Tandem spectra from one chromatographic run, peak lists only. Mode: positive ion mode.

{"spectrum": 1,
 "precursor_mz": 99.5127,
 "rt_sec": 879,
 "productMz": [88.005, 89.003, 97.010, 98.008],
 "y": [225, 62, 999, 109]}

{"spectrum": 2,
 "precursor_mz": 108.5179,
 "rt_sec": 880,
 "productMz": [86.117, 87.004, 88.005, 96.009, 97.015, 98.014, 105.016, 106.010],
 "y": [43, 462, 63, 266, 69, 999, 109, 47]}

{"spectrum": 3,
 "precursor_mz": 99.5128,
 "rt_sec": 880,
 "productMz": [78.999, 87.005, 88.005, 96.009, 97.010, 98.010],
 "y": [44, 80, 383, 85, 999, 75]}

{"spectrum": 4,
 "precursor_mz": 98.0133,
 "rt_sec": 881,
 "productMz": [74.938, 86.027, 87.005, 88.004, 88.022, 92.949, 93.002, 95.032, 96.008, 98.013],
 "y": [127, 113, 304, 999, 176, 367, 127, 137, 686, 857]}

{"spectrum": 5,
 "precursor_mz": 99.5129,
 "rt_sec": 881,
 "productMz": [79.020, 87.003, 88.003, 88.024, 90.947, 92.053, 96.009, 97.009, 97.066, 98.007],
 "y": [55, 99, 339, 236, 73, 46, 305, 999, 50, 263]}

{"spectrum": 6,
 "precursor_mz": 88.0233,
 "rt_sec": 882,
 "productMz": [74.943, 74.997, 77.991, 82.999, 85.005, 86.007],
 "y": [492, 174, 405, 362, 405, 999]}

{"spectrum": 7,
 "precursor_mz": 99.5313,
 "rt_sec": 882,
 "productMz": [78.999, 87.003, 88.006, 88.025, 90.947, 96.008, 97.010, 97.028, 98.009],
 "y": [88, 394, 179, 105, 42, 377, 999, 199, 255]}

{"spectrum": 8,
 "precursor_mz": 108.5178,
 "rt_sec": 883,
 "productMz": [77.999, 86.005, 87.004, 95.010, 96.009, 97.009, 98.014, 99.011, 105.013, 107.017],
 "y": [59, 103, 999, 73, 663, 72, 322, 84, 57, 55]}

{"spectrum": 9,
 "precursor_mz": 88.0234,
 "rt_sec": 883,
 "productMz": [86.008, 86.506],
 "y": [999, 330]}

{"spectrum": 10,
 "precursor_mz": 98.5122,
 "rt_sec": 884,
 "productMz": [77.998, 86.007, 87.004, 88.005, 90.948, 96.009, 97.010],
 "y": [48, 71, 915, 48, 89, 999, 202]}

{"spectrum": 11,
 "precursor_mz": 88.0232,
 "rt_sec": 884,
 "productMz": [74.936, 86.008, 88.021],
 "y": [448, 827, 999]}

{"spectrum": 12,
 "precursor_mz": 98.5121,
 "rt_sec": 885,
 "productMz": [87.004, 88.007, 96.010, 97.011],
 "y": [770, 44, 999, 88]}

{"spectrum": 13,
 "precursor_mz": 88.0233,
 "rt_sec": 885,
 "productMz": [77.998, 80.031, 82.996, 85.940, 86.005, 86.097, 86.119],
 "y": [611, 165, 306, 223, 999, 153, 188]}

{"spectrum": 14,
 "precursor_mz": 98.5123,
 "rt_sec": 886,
 "productMz": [86.007, 87.004, 88.005, 95.013, 96.010],
 "y": [76, 999, 58, 77, 975]}

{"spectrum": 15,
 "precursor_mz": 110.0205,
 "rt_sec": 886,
 "productMz": [77.998, 86.008, 87.004, 95.011, 96.010, 98.015, 99.013, 105.015, 110.021],
 "y": [61, 75, 999, 56, 763, 62, 246, 87, 130]}

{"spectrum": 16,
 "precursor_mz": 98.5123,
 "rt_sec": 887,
 "productMz": [78.000, 86.006, 87.004, 95.011, 96.009, 97.010],
 "y": [89, 62, 999, 47, 885, 47]}

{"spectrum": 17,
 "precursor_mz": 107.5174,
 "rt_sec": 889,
 "productMz": [85.982, 86.007, 87.004, 88.020, 88.951, 95.014, 96.009, 97.007, 104.039],
 "y": [108, 999, 723, 131, 90, 348, 253, 466, 140]}

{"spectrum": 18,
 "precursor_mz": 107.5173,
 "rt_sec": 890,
 "productMz": [86.007, 86.073, 95.010, 96.007, 105.002],
 "y": [999, 198, 614, 187, 150]}

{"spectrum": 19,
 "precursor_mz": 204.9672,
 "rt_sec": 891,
 "productMz": [114.970, 142.975, 163.938, 172.028, 178.060, 181.948, 186.959, 192.045, 194.986, 204.967],
 "y": [547, 312, 407, 433, 363, 484, 382, 999, 414, 840]}

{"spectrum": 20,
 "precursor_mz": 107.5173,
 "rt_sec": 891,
 "productMz": [76.994, 78.993, 79.053, 86.006, 87.005, 95.012, 95.034, 95.941, 96.009],
 "y": [168, 208, 168, 999, 409, 738, 148, 107, 188]}

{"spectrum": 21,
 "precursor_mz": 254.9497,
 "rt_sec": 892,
 "productMz": [84.961, 186.938, 201.923, 203.936, 213.922, 231.930, 236.941, 243.920, 250.946, 254.953],
 "y": [172, 239, 190, 195, 999, 588, 177, 186, 203, 265]}

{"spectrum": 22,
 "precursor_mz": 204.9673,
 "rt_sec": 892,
 "productMz": [146.961, 160.019, 172.028, 178.975, 181.951, 183.039, 186.959, 192.043, 193.056, 204.963],
 "y": [226, 999, 779, 252, 908, 537, 290, 537, 376, 795]}

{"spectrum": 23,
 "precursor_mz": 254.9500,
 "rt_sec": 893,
 "productMz": [81.884, 168.928, 169.933, 179.913, 185.925, 201.922, 213.923, 214.927, 231.936, 234.942],
 "y": [259, 293, 204, 174, 214, 219, 999, 318, 442, 179]}

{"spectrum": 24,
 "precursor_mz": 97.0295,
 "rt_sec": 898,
 "productMz": [77.999, 85.006, 86.003, 87.004, 88.950, 90.946, 91.932],
 "y": [159, 65, 82, 999, 57, 272, 54]}

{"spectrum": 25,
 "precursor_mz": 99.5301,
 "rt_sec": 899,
 "productMz": [77.999, 87.004, 88.007, 90.949, 95.011, 96.009, 97.010, 97.028],
 "y": [104, 999, 42, 93, 53, 558, 73, 52]}

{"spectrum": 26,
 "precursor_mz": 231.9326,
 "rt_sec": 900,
 "productMz": [129.990, 146.066, 168.923, 173.092, 175.042, 213.921, 215.069, 226.958, 230.053, 230.090],
 "y": [70, 63, 129, 63, 261, 72, 153, 95, 85, 999]}

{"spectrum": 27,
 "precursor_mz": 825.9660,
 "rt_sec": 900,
 "productMz": [337.902, 469.921, 583.938, 648.001, 693.948, 735.571, 735.729, 752.094, 754.833, 825.962],
 "y": [183, 197, 151, 160, 307, 156, 142, 147, 174, 999]}

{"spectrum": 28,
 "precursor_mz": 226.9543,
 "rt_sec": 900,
 "productMz": [114.971, 136.954, 159.043, 163.939, 173.060, 175.040, 181.950, 184.966, 186.957, 204.967],
 "y": [308, 330, 219, 182, 172, 512, 278, 423, 999, 997]}

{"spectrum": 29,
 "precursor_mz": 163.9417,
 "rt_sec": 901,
 "productMz": [81.073, 84.961, 102.969, 107.083, 113.966, 117.980, 118.941, 138.989, 141.956, 163.945],
 "y": [165, 999, 219, 161, 116, 272, 112, 138, 120, 116]}

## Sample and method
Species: Citrus sinensis
MS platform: maXis 4G
Study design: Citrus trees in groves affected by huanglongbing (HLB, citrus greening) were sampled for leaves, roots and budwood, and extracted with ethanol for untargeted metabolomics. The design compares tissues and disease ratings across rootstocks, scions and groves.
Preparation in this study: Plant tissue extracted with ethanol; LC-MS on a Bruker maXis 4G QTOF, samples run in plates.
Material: Budwood
Hlb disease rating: 1
Strain: Hamlin
Genotype: rootstock: Swingle
Study: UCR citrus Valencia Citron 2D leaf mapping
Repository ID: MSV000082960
